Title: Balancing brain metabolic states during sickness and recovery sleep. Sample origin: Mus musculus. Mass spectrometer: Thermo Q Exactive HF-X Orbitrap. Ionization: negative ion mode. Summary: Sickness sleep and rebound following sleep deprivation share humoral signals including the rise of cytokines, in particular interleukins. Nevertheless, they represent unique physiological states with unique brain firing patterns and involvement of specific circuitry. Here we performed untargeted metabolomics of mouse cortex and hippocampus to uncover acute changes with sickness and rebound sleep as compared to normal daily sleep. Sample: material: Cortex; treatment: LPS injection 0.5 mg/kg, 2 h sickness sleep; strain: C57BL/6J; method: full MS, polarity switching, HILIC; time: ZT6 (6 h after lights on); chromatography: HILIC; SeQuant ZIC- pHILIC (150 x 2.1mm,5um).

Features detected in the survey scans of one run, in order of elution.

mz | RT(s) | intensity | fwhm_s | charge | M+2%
135.0298 | 578 | 3.8e6 | 12 | - | -
73.0294 | 578 | 3.6e6 | 12 | 1 | -
129.0192 | 578 | 2.3e6 | 4 | - | -
493.0266 | 578 | 1.1e6 | 6 | 1 | -
93.0012 | 578 | 8.1e5 | 8 | - | -
191.0197 | 578 | 5.2e5 | 33 | - | -
158.9519 | 578 | 4.0e5 | 13 | - | -
233.0778 | 578 | 3.8e5 | 8 | - | -
344.0385 | 579 | 4.8e5 | 8 | - | -
234.9233 | 579 | 3.9e5 | 21 | - | -
129.0920 | 580 | 2.4e6 | 4 | - | -
246.9679 | 580 | 9.5e5 | 9 | - | -
278.5283 | 580 | 4.5e5 | 9 | - | -
154.0621 | 581 | 1.4e6 | 34 | 1 | -
258.0382 | 581 | 1.2e6 | 9 | 1 | -
163.0733 | 581 | 8.6e5 | 29 | - | -
117.0089 | 581 | 7.2e5 | 11 | - | -
429.0579 | 581 | 5.5e5 | 9 | - | -
409.1129 | 581 | 4.0e5 | 6 | - | -
171.0410 | 581 | 3.6e5 | 8 | - | -
157.1232 | 582 | 4.5e6 | 18 | - | -
143.1076 | 582 | 3.4e6 | 16 | - | -
253.0499 | 582 | 1.1e6 | 10 | 1 | -
338.9885 | 582 | 9.1e5 | 8 | - | -
328.9807 | 582 | 6.4e5 | 10 | - | -
251.0035 | 582 | 5.5e5 | 10 | - | -
268.9159 | 582 | 4.4e5 | 10 | - | -
103.0400 | 583 | 1.6e6 | 9 | 1 | -
317.0277 | 583 | 1.2e6 | 8 | 1 | -
147.0152 | 583 | 7.6e5 | 7 | - | -
628.0568 | 583 | 3.9e5 | 8 | 1 | -
302.5333 | 584 | 2.8e6 | 8 | 2 | -
275.1248 | 584 | 1.2e6 | 9 | 1 | -
85.0294 | 584 | 8.7e5 | 11 | - | -
303.0527 | 584 | 4.0e5 | 7 | - | -
101.0243 | 585 | 1.5e6 | 29 | - | -
247.0306 | 585 | 1.2e6 | 9 | - | -
259.0222 | 585 | 9.2e5 | 9 | - | -
67.3431 | 585 | 7.4e5 | 9 | - | -
421.0643 | 585 | 5.0e5 | 6 | - | -
